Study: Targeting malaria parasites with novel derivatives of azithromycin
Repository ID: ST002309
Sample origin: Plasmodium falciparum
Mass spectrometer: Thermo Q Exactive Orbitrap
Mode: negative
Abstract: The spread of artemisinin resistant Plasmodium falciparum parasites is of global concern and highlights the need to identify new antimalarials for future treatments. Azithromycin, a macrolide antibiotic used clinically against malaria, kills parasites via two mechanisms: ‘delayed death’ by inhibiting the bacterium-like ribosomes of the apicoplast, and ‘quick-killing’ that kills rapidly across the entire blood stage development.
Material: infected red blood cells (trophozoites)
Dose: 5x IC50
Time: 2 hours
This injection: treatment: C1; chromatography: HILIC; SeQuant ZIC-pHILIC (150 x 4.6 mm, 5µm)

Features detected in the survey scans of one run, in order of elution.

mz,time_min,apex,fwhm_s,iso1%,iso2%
328.805,15.90,3.2e4,6,-,-
492.754,15.90,3.2e4,6,-,-
174.918,15.92,2.2e5,8,-,-
292.841,15.92,1.8e5,7,-,-
229.012,15.92,1.5e5,19,-,-
282.158,15.92,1.2e5,17,17,-
234.882,15.92,1.1e5,9,-,-
233.078,15.92,8.1e4,28,-,-
408.769,15.92,7.0e4,5,-,-
392.797,15.92,6.5e4,5,-,-
466.727,15.92,5.8e4,4,-,-
273.157,15.92,4.8e4,9,-,-
602.660,15.92,4.7e4,5,-,-
276.867,15.92,4.6e4,7,-,-
364.781,15.92,4.0e4,4,-,-
218.908,15.92,3.8e4,5,-,-
586.688,15.92,3.8e4,5,-,-
294.839,15.92,3.0e4,4,-,-
236.874,15.94,1.8e5,8,-,-
406.792,15.94,1.6e5,6,-,-
390.818,15.94,1.2e5,7,-,-
428.774,15.94,1.0e5,5,-,-
526.751,15.94,9.5e4,5,-,-
444.747,15.94,8.4e4,6,-,-
564.707,15.94,7.9e4,6,-,-
662.681,15.94,7.1e4,5,-,-
580.678,15.94,6.2e4,5,-,-
678.657,15.94,6.1e4,5,-,-
700.633,15.94,6.0e4,4,-,-
254.885,15.94,5.6e4,7,-,-
254.846,15.94,4.9e4,7,-,-
646.706,15.94,4.9e4,4,-,-
510.775,15.94,4.7e4,5,-,-
716.613,15.94,4.5e4,4,-,-
326.816,15.94,4.2e4,6,-,-
310.813,15.94,3.8e4,7,-,-
548.731,15.94,3.8e4,5,-,-
482.701,15.94,3.6e4,5,-,-
323.138,15.94,3.6e4,6,-,-
412.799,15.94,3.4e4,5,-,-
738.593,15.94,3.3e4,5,-,-
374.844,15.94,3.1e4,6,-,-
174.947,15.95,1.5e5,9,-,-
640.701,15.95,1.3e5,5,-,-
624.726,15.95,1.2e5,5,-,-
542.724,15.95,9.6e4,6,-,-
270.860,15.95,7.6e4,8,-,-
550.309,15.95,5.6e4,15,-,-
760.657,15.95,5.5e4,4,-,-
608.752,15.95,4.8e4,4,-,-
237.989,15.95,3.9e4,8,-,-
472.820,15.95,3.7e4,5,-,-
594.757,15.95,3.7e4,4,-,-
798.616,15.95,3.4e4,4,-,-
496.781,15.95,3.3e4,4,-,-
504.768,15.97,1.8e5,7,-,-
352.862,15.97,1.7e5,10,-,-
586.772,15.97,1.6e5,7,-,-
488.795,15.97,1.5e5,7,-,-
738.678,15.97,1.1e5,5,-,-
820.679,15.97,7.0e4,4,-,-
604.744,15.97,5.8e4,4,-,-
776.632,15.97,5.1e4,4,-,-
740.677,15.97,4.2e4,4,-,-
575.780,15.97,4.1e4,4,-,-
545.769,15.97,4.1e4,5,-,-
570.797,15.97,3.8e4,5,-,-
506.769,15.97,3.8e4,5,-,-
668.774,15.97,3.3e4,5,-,-
602.744,15.99,2.0e5,6,-,-
548.815,15.99,1.9e5,21,-,-
450.839,15.99,1.6e5,25,-,-
684.747,15.99,1.6e5,7,-,-
836.654,15.99,6.5e4,9,-,-
613.777,15.99,6.1e4,5,-,-
605.791,15.99,5.7e4,5,-,-
556.802,15.99,4.6e4,4,-,-
632.755,15.99,4.1e4,4,-,-
673.755,15.99,3.6e4,5,-,-
314.959,15.99,3.1e4,5,-,-
526.792,15.99,3.1e4,4,-,-
646.792,16.00,2.2e5,17,-,-
800.699,16.00,5.3e4,4,-,-
326.989,16.00,4.9e4,6,-,-
704.761,16.00,3.9e4,13,-,-
681.745,16.00,3.5e4,4,-,-
197.895,16.00,3.4e4,18,-,-
193.953,16.00,3.1e4,7,-,-
664.766,16.02,1.1e5,20,-,-
842.746,16.02,9.6e4,13,-,-
594.800,16.02,7.8e4,16,-,-
703.767,16.02,5.9e4,4,-,-
940.722,16.02,5.9e4,10,-,-
391.905,16.02,5.0e4,12,-,-
684.789,16.02,5.0e4,4,-,-
550.779,16.02,3.5e4,13,-,-
956.699,16.03,1.6e5,14,-,-
528.833,16.03,1.3e5,14,-,-
334.880,16.03,1.1e5,16,-,-
665.813,16.03,7.9e4,9,-,-
194.984,16.03,7.2e4,5,-,-
586.812,16.03,4.8e4,14,-,-
236.105,16.03,4.7e4,4,-,-
802.732,16.03,4.6e4,14,-,-
804.789,16.03,4.3e4,4,-,-
869.758,16.05,1.5e5,8,-,-
292.958,16.05,1.5e5,12,-,-
608.837,16.05,1.4e5,13,-,-
292.951,16.05,1.3e5,10,-,-
195.951,16.05,1.3e5,12,-,-
706.814,16.05,9.5e4,11,-,-
415.035,16.05,8.5e4,7,-,-
703.813,16.05,8.5e4,9,-,-
929.735,16.05,7.6e4,5,-,-
246.073,16.05,7.6e4,15,-,-
859.721,16.05,7.1e4,3,-,-
948.709,16.05,6.3e4,8,-,-
588.859,16.05,6.2e4,7,-,-
791.756,16.05,5.8e4,5,-,-
387.118,16.07,2.1e5,13,-,-
392.905,16.07,2.0e5,11,-,-
178.940,16.07,2.0e5,11,-,-
414.846,16.07,2.0e5,10,-,-
118.952,16.07,1.4e5,18,-,-
194.971,16.07,1.2e5,11,-,-
733.779,16.07,1.1e5,12,-,-
801.792,16.07,9.9e4,5,-,-
986.703,16.07,9.7e4,11,-,-
198.918,16.07,8.9e4,11,-,-
1035.694,16.07,6.7e4,10,-,-
454.977,16.07,6.5e4,8,-,-
292.968,16.07,6.5e4,8,-,-
214.883,16.07,5.1e4,12,-,-
253.217,16.07,5.0e4,9,-,-
294.872,16.07,4.7e4,12,-,-
771.779,16.08,2.3e5,11,25,-
888.734,16.08,1.9e5,10,-,-
136.962,16.08,1.2e5,26,-,-
763.790,16.08,1.1e5,7,-,-
308.058,16.08,1.1e5,15,-,-
158.025,16.08,8.7e4,8,-,-
1005.683,16.08,8.3e4,11,-,-
1103.662,16.08,5.5e4,6,-,-
191.020,16.08,4.7e4,7,-,-
918.746,16.10,2.2e5,9,-,-
741.767,16.10,2.1e5,13,39,-
684.837,16.10,2.0e5,8,-,-
96.976,16.10,1.9e5,14,-,-
356.999,16.10,1.8e5,13,-,-
96.975,16.10,1.6e5,11,-,-
332.878,16.10,1.3e5,17,-,-
937.722,16.10,1.2e5,9,17,-
907.710,16.10,1.2e5,10,-,-
490.881,16.10,1.2e5,10,-,-
1016.721,16.10,1.2e5,7,-,-
831.756,16.10,1.1e5,5,-,-
724.787,16.10,9.7e4,7,-,-
850.781,16.10,9.6e4,6,-,-
714.801,16.10,7.3e4,12,-,-
782.813,16.10,7.1e4,5,-,-
967.729,16.10,6.9e4,7,-,-
840.744,16.10,6.3e4,7,-,-
821.767,16.10,6.2e4,4,-,-
860.721,16.10,6.0e4,11,-,-
1065.663,16.10,5.0e4,7,-,-
96.982,16.11,2.2e5,5,-,-
549.306,16.11,1.9e5,33,-,-
430.856,16.11,1.9e5,15,-,-
234.900,16.11,1.8e5,18,-,-
692.779,16.11,1.8e5,14,58,-
96.964,16.11,1.7e5,14,-,-
673.802,16.11,1.5e5,13,46,-
752.802,16.11,1.5e5,8,-,-
180.952,16.11,1.3e5,19,-,-
254.914,16.11,1.2e5,22,-,-
775.475,16.11,1.0e5,18,52,-
543.031,16.11,6.1e4,11,-,-
635.801,16.11,5.6e4,12,-,-
432.857,16.11,5.6e4,9,-,-
105.936,16.11,5.1e4,13,-,-
790.757,16.13,2.0e5,11,-,-
152.927,16.13,1.8e5,23,-,-
1122.638,16.13,8.5e4,9,-,-
1092.630,16.13,7.5e4,5,-,-
198.925,16.13,7.3e4,36,-,-
839.744,16.15,1.6e5,11,-,-
744.768,16.15,1.5e5,15,-,-
711.756,16.15,1.5e5,12,-,-
1054.670,16.15,1.3e5,11,-,-
566.788,16.15,1.0e5,16,-,-
899.722,16.15,6.5e4,6,-,-
236.903,16.15,4.6e4,11,-,-
314.958,16.15,4.4e4,9,-,-
277.145,16.15,4.4e4,4,-,-
809.734,16.16,1.2e5,14,-,-
994.654,16.16,1.0e5,16,-,-
828.710,16.16,8.4e4,9,54,-
880.701,16.16,8.3e4,8,-,-
1024.664,16.16,7.7e4,6,-,-
605.791,16.16,6.6e4,14,-,-
